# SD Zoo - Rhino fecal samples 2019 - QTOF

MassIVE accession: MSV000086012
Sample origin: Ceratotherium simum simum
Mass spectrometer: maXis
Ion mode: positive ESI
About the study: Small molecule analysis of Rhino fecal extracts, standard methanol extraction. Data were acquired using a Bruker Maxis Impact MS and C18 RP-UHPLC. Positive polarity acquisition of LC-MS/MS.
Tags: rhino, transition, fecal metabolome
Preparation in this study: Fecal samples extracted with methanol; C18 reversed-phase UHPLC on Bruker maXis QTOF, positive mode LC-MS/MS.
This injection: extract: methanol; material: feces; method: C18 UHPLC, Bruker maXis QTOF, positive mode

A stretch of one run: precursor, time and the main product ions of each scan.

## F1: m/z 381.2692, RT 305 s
strong (>30%): 381.268
medium (5-30%): 145.106 159.120 197.134 225.167 363.251 379.256
weak (<5%): 123.120 134.100 151.080 157.103 173.141 237.114 241.169 303.160

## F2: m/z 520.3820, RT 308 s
strong (>30%): 520.383
medium (5-30%): 518.358
weak (<5%): 93.071 121.101 123.044 131.088 142.080 150.098 151.076 157.026 195.101 203.110 280.206 313.183 332.219 386.279 500.346 501.346 502.356 517.290 517.346

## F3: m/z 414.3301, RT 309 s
strong (>30%): 118.088 258.174
medium (5-30%): 95.087 100.076 123.081 139.114 161.136 173.137 209.087 222.152 259.182 394.275 414.326
weak (<5%): 109.068 119.091 188.152 199.152

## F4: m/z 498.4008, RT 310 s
strong (>30%): 100.078 128.110 171.153 240.212 258.223 411.329
medium (5-30%): 95.087 114.093 129.111 142.126 199.185 241.214 259.226 312.262 412.333 439.361 440.368 498.399
weak (<5%): 83.087 99.093 107.084 109.103 113.110 123.044 135.083 137.061 139.116 143.121 172.156 177.128 237.118 298.244 410.344 425.345 438.382 495.301

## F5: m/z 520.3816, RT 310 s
strong (>30%): 518.357 520.382
medium (5-30%): 500.343
weak (<5%): 118.089 123.084 132.105 133.103 135.084 137.064 139.083 143.090 147.116 157.104 159.120 165.133 167.109 176.156 197.137 237.107 245.155 272.155 331.197 357.158 386.279 404.292 486.375 501.355 503.364 517.278 517.320 517.357

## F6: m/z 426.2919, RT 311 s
strong (>30%): 408.282 426.293
medium (5-30%): 81.073 121.067 121.104 123.044 310.208 312.184 328.220 408.231 409.288 424.272
weak (<5%): 93.074 95.087 97.104 101.062 107.086 109.101 119.088 130.091 145.102 147.118 159.122 166.127 177.092 178.086 196.102 212.164 221.123 236.167 237.119 274.183 292.198 329.218 378.309 406.264

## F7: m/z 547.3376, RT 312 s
strong (>30%): 422.250 547.339
medium (5-30%): 109.104 111.044 125.064 137.098 145.104 197.080 255.152 256.158 271.155 275.209 300.189 349.206 423.257 527.285 527.347 529.362 534.338 544.381 545.349 545.392
weak (<5%): 133.104 135.083 202.110 229.079 291.163 307.200 333.177 362.220 375.147 420.226 424.261 509.337 530.277 531.313

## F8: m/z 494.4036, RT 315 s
strong (>30%): 278.253 494.405
medium (5-30%): 279.258
weak (<5%): 95.087 100.078 109.102 123.118 171.152 200.136 240.210 257.187 258.223 274.215 280.263 349.330 492.322

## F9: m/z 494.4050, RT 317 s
strong (>30%): 278.253 494.404
medium (5-30%): 123.117 279.255 492.306
weak (<5%): 81.073 93.072 95.088 100.077 107.087 112.113 124.081 133.076 139.111 146.061 149.101 149.134 173.138 181.090 184.121 200.131 217.159 237.120 240.211 243.084 257.196 267.123 274.216 291.202 335.232 349.334 421.314 447.261 477.337 491.331 492.380

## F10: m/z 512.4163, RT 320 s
strong (>30%): 114.093 128.110 185.169 254.228 272.238 425.346
medium (5-30%): 105.071 107.088 123.044 135.083 142.125 199.184 209.085 255.228 273.244 298.250 426.347 439.363 440.368 510.305 512.419
weak (<5%): 115.096 123.082 129.109 145.104 149.063 155.109 163.078 237.121 240.209 249.125 253.144 256.227 279.130 312.262 438.379

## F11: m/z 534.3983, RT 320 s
strong (>30%): 534.397
medium (5-30%): 532.377
weak (<5%): 121.103 123.041 125.097 159.084 159.121 164.085 181.090 193.087 203.143 249.116 263.168 265.165 283.123 287.160 294.222 322.126 449.255 479.285 514.364 531.299 531.341 532.287 532.331

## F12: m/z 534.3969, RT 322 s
strong (>30%): 534.399
medium (5-30%): 531.379 532.370
weak (<5%): 97.068 119.092 133.103 137.062 137.097 139.008 159.118 169.090 179.144 193.085 229.163 233.157 240.145 249.181 251.095 268.074 271.116 294.225 335.228 379.182 514.326 515.295 531.292 532.300

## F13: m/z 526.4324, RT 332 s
strong (>30%): 128.109 199.185 268.242 286.254 439.362
medium (5-30%): 127.125 129.110 142.126 193.088 269.247 287.260 440.368 526.436
weak (<5%): 84.082 95.087 118.091 123.081 143.127 149.098 151.114 159.118 173.133 177.131 179.150 187.151 195.013 200.188 214.150 216.211 225.138 237.117 275.202 369.186 438.374 456.389 523.327

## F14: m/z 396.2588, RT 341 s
strong (>30%): 224.242
medium (5-30%): 155.011 225.244 242.251 322.221 396.258
weak (<5%): 84.084 95.086 98.986 243.257 378.245 379.255

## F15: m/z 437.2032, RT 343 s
strong (>30%): 437.201
weak (<5%): 91.057 107.054 119.090 121.101 133.102 139.010 161.099 169.050 185.139 189.166 193.090 215.110 235.140 268.229 303.121 351.188 377.205 381.175 381.242

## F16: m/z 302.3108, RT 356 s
strong (>30%): 302.310
medium (5-30%): 88.078 102.093 106.088 107.089 155.087 284.301 285.303
weak (<5%): 105.074

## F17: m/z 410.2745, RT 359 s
strong (>30%): 238.257
medium (5-30%): 239.260 256.268 410.274
weak (<5%): 84.082 155.013 257.273 336.234 392.262

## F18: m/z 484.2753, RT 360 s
strong (>30%): 299.263
medium (5-30%): 88.040 98.985 135.083 142.053 155.013 173.023 207.215 295.155 300.265 301.267 312.259 379.229
weak (<5%): 71.085 83.086 85.102 95.084 109.106 121.063 121.102 123.116 130.050 151.113 165.092 173.137 187.113 188.059 193.088 209.079 212.111 241.126 297.250 298.251 405.205 467.332 482.340

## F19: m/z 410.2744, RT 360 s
strong (>30%): 238.257
medium (5-30%): 155.013 239.261 256.268 410.276
weak (<5%): 84.083 98.986 109.103 124.019 130.052 142.028 142.940 193.085 240.268 257.270 336.234 392.267

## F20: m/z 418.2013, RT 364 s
strong (>30%): 295.200 299.195 313.212 317.204 377.171 395.184 413.196
medium (5-30%): 81.073 95.088 119.087 133.103 134.945 147.120 152.955 159.121 161.133 162.939 170.965 171.116 188.976 198.959 199.149 277.191 281.182 283.193 300.202 314.217 318.207 335.214 359.160 378.174 395.144 396.189 397.185 399.328 415.197

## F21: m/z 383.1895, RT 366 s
strong (>30%): 383.191
medium (5-30%): 123.043 145.104 287.199 381.267
weak (<5%): 105.071 121.102 125.060 159.120 179.109 185.134 323.151

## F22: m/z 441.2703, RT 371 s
strong (>30%): 155.013 299.263
medium (5-30%): 95.086 98.986 121.103 123.043 137.059 147.123 268.268 300.265
weak (<5%): 81.071 123.117 145.102 149.134 153.096 156.014 173.022 197.080 203.181 217.073 281.106 283.250 333.183 381.194 383.186 441.276

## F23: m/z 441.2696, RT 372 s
strong (>30%): 98.985 155.013
medium (5-30%): 123.120 173.023 268.267 299.265
weak (<5%): 80.023 91.042 93.073 97.105 105.073 107.085 109.100 119.088 121.104 123.045 123.083 137.061 145.101 149.135 156.018 159.123 165.132 173.136 223.100 237.113 251.098 256.216 300.260 309.143 351.197 383.195 439.204 439.291

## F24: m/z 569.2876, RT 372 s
strong (>30%): 569.285
medium (5-30%): 105.070 123.043 147.121 179.101 209.085 221.126 239.098 249.122 253.112 295.153 309.170 353.234 479.264 539.272 541.295 551.273 551.346 552.264 567.227 567.277 567.378

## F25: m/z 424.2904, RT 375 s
strong (>30%): 252.273
medium (5-30%): 253.274 270.284 424.289
weak (<5%): 98.987 155.011 157.103 221.120 237.116 254.276 271.286 350.248 406.274

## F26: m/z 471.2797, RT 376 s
strong (>30%): 299.263
medium (5-30%): 95.089 98.985 155.013 173.025 300.266
weak (<5%): 71.087 81.072 83.086 97.101 109.102 159.120 160.095 178.097 193.085 296.263 297.244 455.327 469.299

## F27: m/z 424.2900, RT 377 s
strong (>30%): 252.274
medium (5-30%): 237.113 253.275 270.282 271.286 350.246 406.281 424.284
weak (<5%): 69.074 95.087 125.000 133.099 137.061 142.029 155.014 221.116 223.117 251.131 254.278 279.119 333.183

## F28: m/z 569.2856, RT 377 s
strong (>30%): 569.283
medium (5-30%): 197.083 441.226 497.300 550.258 567.272 567.367
weak (<5%): 123.043 133.105 138.061 179.072 181.086 209.085 237.118 251.095 263.136 265.107 267.129 293.110 295.120 309.139 511.280 523.243 549.257

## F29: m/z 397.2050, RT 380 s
strong (>30%): 397.205
medium (5-30%): 81.073 109.105 135.120 145.102 147.123 161.134 175.151 209.083 263.213 395.223
weak (<5%): 123.119 189.163 203.178 237.115

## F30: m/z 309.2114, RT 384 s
strong (>30%): 165.094
medium (5-30%): 81.068 166.097 179.067 179.110 193.124
weak (<5%): 121.103 135.123 181.091 191.145 263.209 307.154

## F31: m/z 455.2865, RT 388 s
strong (>30%): 98.986 155.013
medium (5-30%): 95.088 97.103 109.103 123.125 156.016 173.023 197.084 237.112 313.280 397.207
weak (<5%): 81.072 137.061 159.118 173.131 175.151 181.084 185.134 217.165 339.166 398.217 453.296

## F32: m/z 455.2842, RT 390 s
strong (>30%): 155.013
medium (5-30%): 95.085 98.985 149.096 173.026 209.084 229.052 313.279 453.306
weak (<5%): 123.041 123.083 137.062 139.077 156.015 197.084 219.143 309.139 343.211 366.262 397.211 435.298

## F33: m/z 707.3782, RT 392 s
strong (>30%): 707.375
medium (5-30%): 705.411
weak (<5%): 89.061 223.101 253.145 311.128 323.120 363.184 383.217 584.346 687.459

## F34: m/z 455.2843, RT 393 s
strong (>30%): 98.985 155.013
medium (5-30%): 121.103 123.043 149.102 173.022 229.050 237.116 313.168
weak (<5%): 95.084 107.086 109.101 123.084 133.104 135.081 137.098 137.134 163.133 181.086 199.153 209.079 211.102 223.098 313.275 397.201 453.291

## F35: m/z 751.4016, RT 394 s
strong (>30%): 751.402
weak (<5%): 89.060 97.063 123.083 209.082 279.126 370.198 381.255 455.325 503.320

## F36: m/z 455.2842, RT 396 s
strong (>30%): 98.985 155.013
medium (5-30%): 81.071 95.086 123.045 145.103 157.097 181.087 193.083 195.103 199.152 209.082 211.097 229.054 295.157 397.208
weak (<5%): 93.073 105.073 223.123 417.323

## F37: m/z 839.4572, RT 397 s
strong (>30%): 839.452
medium (5-30%): 133.087
weak (<5%): 89.062 177.116 193.086 267.122 311.151 505.286 533.242 585.341 591.373 738.523 739.517 740.518

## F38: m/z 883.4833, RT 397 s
strong (>30%): 883.483
medium (5-30%): 782.543
weak (<5%): 133.090 177.112 499.255 635.405 783.557 881.489

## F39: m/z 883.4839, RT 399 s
strong (>30%): 883.480
medium (5-30%): 133.089 635.391 782.551
weak (<5%): 107.086 881.459

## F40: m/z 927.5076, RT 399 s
strong (>30%): 927.511
medium (5-30%): 133.088 679.425
weak (<5%): 135.117 177.109 249.153 453.236 631.380 826.562
